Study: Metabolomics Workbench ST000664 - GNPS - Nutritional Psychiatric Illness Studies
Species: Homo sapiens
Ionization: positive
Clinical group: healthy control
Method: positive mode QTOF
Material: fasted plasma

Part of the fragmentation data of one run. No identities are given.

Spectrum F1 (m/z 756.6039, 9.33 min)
100.1136 1
184.0685 1
337.2425 17
355.2516 4
397.2932 3
416.3094 1
635.5092 1
696.5801 30
714.5966 1
756.6048 100

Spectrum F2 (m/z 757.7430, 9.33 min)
83.0873 2
100.1131 30
184.0737 2
337.2418 7
338.2455 5
355.2552 1
356.2605 1
397.2882 1
398.2935 1
416.3127 1
696.5589 1
696.5924 1
697.5909 21
715.5916 2
755.2814 1
757.7405 100

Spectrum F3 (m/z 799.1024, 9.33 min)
217.0185 57
393.0360 4
411.0482 100
587.0681 5
605.0730 34
799.1031 16

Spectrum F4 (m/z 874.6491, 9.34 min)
195.0367 3
217.0186 49
680.6198 100
874.6477 96

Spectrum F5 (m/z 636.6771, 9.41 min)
268.3002 71
286.3105 12
296.3305 2
368.3889 27
618.6541 100

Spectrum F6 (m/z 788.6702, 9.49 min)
184.0731 13
185.0768 2
337.2755 1
489.3944 7
491.4072 12
493.4208 2
515.4096 2
517.4231 4
519.4358 1
543.4459 1
545.4568 2
547.4739 2
571.4703 1
573.4860 7
575.5030 2
599.5028 3
601.5190 14
770.7368 1
771.6450 3
788.6700 100

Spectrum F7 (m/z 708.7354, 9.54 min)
59.0627 11
161.1334 2
233.2218 1
257.2457 1
277.2132 1
295.2280 7
337.2807 1
367.3377 5
369.3520 21
370.3578 2
393.3536 1
411.3618 9
442.3015 3
495.2621 1
650.6738 2
663.4497 1
663.5538 2
673.5891 3
678.3738 1
690.6904 1
691.4768 3
708.7327 100

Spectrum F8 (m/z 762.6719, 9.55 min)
100.1130 9
184.0735 100
185.0766 11
186.0778 6
365.3289 12
369.3513 44
463.3814 12
465.3922 13
489.3886 15
489.4104 6
491.4093 10
506.4904 5
519.4486 13
521.4608 7
547.4687 9
549.4747 5
575.5009 39
577.5253 24
603.5328 11
680.6191 50
744.7181 10
745.6408 11

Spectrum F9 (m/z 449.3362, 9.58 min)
59.0628 100
134.9874 3
195.0402 24
196.0377 8
253.0886 4
449.3413 100

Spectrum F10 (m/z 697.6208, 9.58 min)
59.0621 13
369.3483 4
370.3491 3
400.3559 2
582.5323 4
697.6204 100

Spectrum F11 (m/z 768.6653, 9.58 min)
59.0632 23
135.1180 18
151.0758 73
177.1655 23
184.0735 61
189.1605 17
191.1037 40
191.1816 31
205.1230 27
219.1330 18
273.2594 16
397.3091 16
423.3199 20
465.3726 28
465.4302 18
627.5317 56
669.5438 38
686.5379 17
709.5229 24
750.7396 27
751.6290 100
751.6575 47

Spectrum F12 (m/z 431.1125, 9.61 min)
116.9678 15
134.9771 3
152.9877 2
195.0354 66
237.0829 100
431.1175 7

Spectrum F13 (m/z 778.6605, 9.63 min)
193.0171 3
209.0120 3
221.0473 16
237.0432 8
253.0398 2
264.2656 2
461.2871 5
473.3294 19
479.3057 4
481.4214 2
489.3253 3
491.3397 13
576.5018 3
577.5039 5
713.5729 3
725.6102 6
731.5680 2
743.6186 100
760.6517 3
760.7412 18
761.6316 21
778.6603 100

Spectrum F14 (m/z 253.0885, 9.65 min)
59.0633 40
114.9524 3
116.9685 64
134.9796 6
152.9898 3
195.0374 100
253.0922 10

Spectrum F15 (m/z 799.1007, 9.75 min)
217.0171 51
393.0356 3
411.0459 100
587.0633 4
605.0762 27
799.1053 16

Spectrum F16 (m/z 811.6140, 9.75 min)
59.0651 1
184.0730 22
185.0765 1
185.0865 1
423.1687 1
524.4858 1
551.5087 1
552.5085 2
552.5350 1
628.5692 1
751.4872 1
752.5157 2
752.5840 5
784.5593 1
794.6424 1
811.6102 100

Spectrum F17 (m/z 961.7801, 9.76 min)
59.0624 2
195.0339 1
413.3072 2
431.3164 6
457.3309 8
473.3402 2
517.3526 7
602.5362 1
649.5165 5
650.5209 12
695.4328 1
766.5621 1
767.5588 2
837.6661 1
857.5737 1
879.6945 3
903.6970 2
926.7567 1
926.7957 7
944.7906 1
944.8126 1
961.7806 100

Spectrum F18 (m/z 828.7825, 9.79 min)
184.0733 6
264.2655 5
507.4436 4
509.4529 8
529.4058 3
530.5226 6
530.5479 3
546.5226 6
561.4841 5
569.4608 4
573.4819 8
575.4990 4
589.5145 3
599.4864 4
601.5101 6
605.5322 4
645.4771 4
746.6466 4
810.7686 34
811.6664 7
826.0961 4
828.7742 100

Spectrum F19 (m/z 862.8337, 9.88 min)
59.0632 2
549.4887 10
563.4516 2
563.4745 4
575.5015 100
577.5196 15
589.4826 6
603.5336 83
780.5399 3
845.7267 7

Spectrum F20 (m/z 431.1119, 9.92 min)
116.9683 17
134.9800 3
195.0359 74
237.0838 100
431.1105 11

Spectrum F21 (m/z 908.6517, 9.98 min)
184.0754 3
445.3556 2
561.4835 6
562.4896 14
563.4894 12
588.4988 2
599.4935 5
610.4899 4
611.4943 8
622.4977 3
626.4866 3
648.4915 2
649.5010 5
823.6788 88
826.6581 3
850.6971 37
864.6727 2
890.7430 3
890.7974 3
891.6913 3
891.7393 9
908.6558 100

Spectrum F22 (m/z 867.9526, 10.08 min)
184.0708 4
250.2530 8
552.4819 11
563.7974 100
564.7969 72
565.8018 6
565.8174 11
570.5540 19
576.4945 8
577.5048 15
578.5130 59
579.5228 31
580.5323 53
594.5324 8
607.5821 12
608.5391 12
612.8839 30
613.9073 16
809.6214 9
850.7591 19
850.7982 14
860.5103 9

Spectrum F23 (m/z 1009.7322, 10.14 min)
195.0367 35
373.2156 13
687.4909 10
799.6613 3
815.6899 9
825.6993 4
851.7048 6
875.7035 5
875.7328 4
901.7272 4
902.7207 5
902.7440 7
903.7733 4
926.7222 6
927.7394 72
951.7346 32
951.7868 3
954.6702 2
956.6773 3
965.7016 6
965.7335 9
1009.7275 100

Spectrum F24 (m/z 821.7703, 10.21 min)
263.2373 2
521.4566 25
522.4601 44
523.4727 44
524.4755 75
547.4714 50
548.4756 100
549.4890 25
550.4908 49
551.5038 3
552.5072 6
575.5035 38
576.5070 88
577.5170 10
578.5222 24
603.5384 2
604.5365 9
804.7150 7
819.1064 3

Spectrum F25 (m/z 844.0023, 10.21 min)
184.0764 31
250.2566 12
544.5348 7
545.4606 7
545.4936 17
547.4749 3
573.4901 18
577.5056 7
577.5282 20
578.5015 4
578.5371 28
599.4904 11
603.5299 11
825.6855 100
825.7899 8
826.7087 25
826.7802 30
826.8305 4

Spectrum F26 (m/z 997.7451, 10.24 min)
142.1244 6
143.1209 8
195.0364 100
341.2982 4
575.5015 4
576.5078 5
599.5066 9
600.4947 4
601.5241 6
631.4570 3
631.4826 4
651.5409 4
652.5264 6
839.7064 3
877.7275 25
903.7466 6
915.7319 9
937.6951 2
937.7264 18
937.7538 7
955.7380 5
980.6807 14

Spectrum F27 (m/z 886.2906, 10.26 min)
264.2694 2
563.5022 2
564.5054 3
580.8298 5
581.8347 66
582.8375 6
587.5015 2
587.6064 3
588.5011 3
590.5218 2
597.4950 2
599.4954 3
600.5072 3
612.8865 3
613.8906 34
614.8891 3
867.8347 15
868.7504 3
868.8416 3
869.7589 2
877.7280 14
886.2975 100

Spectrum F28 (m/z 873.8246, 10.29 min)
245.2269 3
261.2223 6
263.2374 10
264.2406 5
313.2740 5
314.2773 3
337.2743 4
573.4868 40
574.4899 55
575.5002 79
576.5038 100
577.5176 23
578.5204 36
599.5012 63
600.5048 91
601.5190 31
602.5197 52
603.5338 3
604.5367 7
838.7369 16
856.7440 92
870.9716 9

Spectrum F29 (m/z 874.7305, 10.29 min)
261.2217 2
263.2370 5
264.2403 4
313.2742 3
573.4865 12
574.4905 37
575.4985 70
576.5048 100
577.5082 98
578.5207 18
579.5245 18
599.5028 26
600.5057 78
601.5092 87
602.5214 27
603.5248 33
604.5353 3
605.5395 3
839.7405 10
856.7417 4
857.7491 79
871.9628 6

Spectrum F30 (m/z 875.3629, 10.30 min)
263.2366 3
264.2396 3
573.4883 5
574.4907 19
575.4982 45
576.5063 84
577.5102 100
578.5146 37
579.5242 11
580.5282 3
599.5039 11
600.5071 45
601.5101 68
602.5169 33
603.5252 19
604.5273 6
839.7383 4
840.7485 2
857.7498 33
858.7528 22
